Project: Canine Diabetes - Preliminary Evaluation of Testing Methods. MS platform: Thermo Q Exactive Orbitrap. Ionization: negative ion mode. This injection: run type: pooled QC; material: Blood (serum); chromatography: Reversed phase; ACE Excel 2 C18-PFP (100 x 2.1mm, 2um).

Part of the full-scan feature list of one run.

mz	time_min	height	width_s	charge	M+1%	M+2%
389.1129	10.20	4.2e5	2	1	17	4
317.1134	10.20	2.4e5	2	1	16	31
359.0794	10.20	1.0e5	2	1	22	-
395.1297	10.20	2.6e5	2	1	15	-
227.0383	10.20	4.7e5	5	1	11	5
248.9603	10.21	1.7e5	24	1	9	-
285.1344	10.21	1.6e5	2	1	17	-
129.9758	10.21	1.3e5	23	-	-	-
173.1182	10.21	1.2e5	3	-	-	-
231.0332	10.21	2.0e5	5	1	13	5
333.2070	10.23	2.3e5	2	1	23	-
227.1288	10.23	1.9e5	2	1	13	-
257.1394	10.24	2.0e5	2	1	16	-
347.2437	10.24	2.5e5	2	1	19	-
613.3589	10.25	2.4e5	2	1	39	8
313.1655	10.26	1.3e5	2	1	21	-
317.1968	10.26	1.1e5	2	1	17	-
345.1553	10.26	3.4e5	2	1	19	-
464.3017	10.26	1.3e5	2	1	30	-
213.1132	10.27	4.8e5	2	1	11	-
327.1424	10.27	1.9e5	2	1	17	-
138.0197	10.28	3.8e5	3	1	6	-
180.8996	10.28	1.1e5	24	-	-	-
310.9309	10.29	1.1e5	24	-	-	-
528.2630	10.29	1.4e5	7	1	30	9
225.1132	10.30	2.9e5	6	1	16	-
319.1297	10.30	1.8e5	2	1	17	-
102.9566	10.30	4.6e5	24	-	-	-
185.1182	10.31	2.4e5	3	1	11	-
417.2129	10.33	2.3e5	2	1	25	-
177.0556	10.33	2.2e5	2	-	-	-
183.1025	10.33	2.1e5	3	1	11	-
455.1559	10.33	2.0e5	4	1	23	-
345.2279	10.33	1.2e5	2	1	14	-
327.1425	10.34	1.6e5	2	1	16	-
227.0383	10.35	4.4e5	5	1	12	6
187.1339	10.35	4.9e5	2	1	10	-
303.1811	10.36	4.4e5	2	1	17	2
287.1500	10.37	1.4e5	2	1	13	-
367.1366	10.37	3.0e5	2	1	18	-
173.1182	10.37	1.5e5	3	1	11	-
399.1633	10.38	1.0e5	2	1	20	-
464.3016	10.38	1.5e5	2	1	28	-
375.1671	10.39	4.8e5	2	1	24	4
449.2755	10.39	1.4e5	2	1	22	-
193.0868	10.39	1.4e5	2	1	13	-
88.9877	10.40	7.5e5	23	1	2	-
107.0249	10.40	1.1e5	7	-	-	-
98.0245	10.40	9.9e4	41	-	-	-
511.2908	10.42	7.1e5	2	1	30	6
211.0977	10.42	1.2e5	3	1	12	-
352.0858	10.43	1.7e5	5	1	22	-
213.1136	10.43	1.0e5	3	-	-	-
162.8391	10.44	4.3e5	3	-	-	-
197.1182	10.44	2.1e5	2	-	-	-
164.8362	10.44	1.6e5	3	-	-	-
295.0687	10.44	1.3e5	3	-	-	-
215.4579	10.44	1.1e5	2	-	-	-
453.2471	10.44	7.1e5	2	1	25	5
251.1053	10.44	5.3e5	2	1	12	27
305.0979	10.44	4.7e5	3	1	14	-
160.8420	10.44	4.5e5	3	-	-	-
475.2287	10.44	2.7e5	2	1	24	-
273.0877	10.44	2.5e5	2	1	10	29
315.0537	10.44	2.3e5	2	1	20	36
367.0685	10.44	2.0e5	3	1	16	-
313.1055	10.44	1.6e5	2	-	-	-
491.1942	10.44	1.5e5	2	1	27	-
381.1890	10.44	1.1e5	2	1	12	-
223.0972	10.44	5.9e5	2	1	14	-
248.1288	10.44	4.6e5	2	1	14	-
469.2115	10.44	3.0e5	2	1	27	-
231.0494	10.44	2.7e5	4	1	12	-
305.0246	10.44	1.3e5	2	-	-	-
289.0528	10.44	1.2e5	3	-	-	-
199.0973	10.45	2.5e5	2	1	12	-
225.0760	10.45	1.2e5	2	-	-	-
230.0571	10.45	6.8e5	5	-	-	-
532.2887	10.46	1.4e5	2	1	34	-
165.0919	10.47	1.5e5	2	1	13	-
449.2756	10.47	6.6e5	2	1	25	5
439.2467	10.47	2.3e5	2	1	26	35
287.1500	10.48	6.3e5	2	1	16	-
295.1161	10.48	2.7e5	2	1	14	-
273.1342	10.48	1.4e5	2	1	14	-
357.0867	10.48	1.1e5	2	1	20	-
371.1894	10.48	2.0e5	5	1	23	-
88.0036	10.48	1.4e5	32	-	-	-
253.1080	10.49	3.4e5	2	1	14	-
171.1027	10.50	2.0e5	2	1	11	-
259.1548	10.51	1.9e5	3	1	18	-
239.1288	10.52	4.4e5	2	1	15	-
627.3748	10.52	1.1e5	3	-	-	-
329.2331	10.53	2.1e5	3	1	21	-
405.1189	10.53	9.8e4	4	1	23	-
92.0250	10.53	3.5e5	42	-	-	-
204.0664	10.53	2.0e5	2	1	16	-
287.1394	10.53	1.4e5	2	1	18	-
181.0870	10.55	4.6e5	3	1	12	-
624.3386	10.55	1.2e5	2	-	-	-
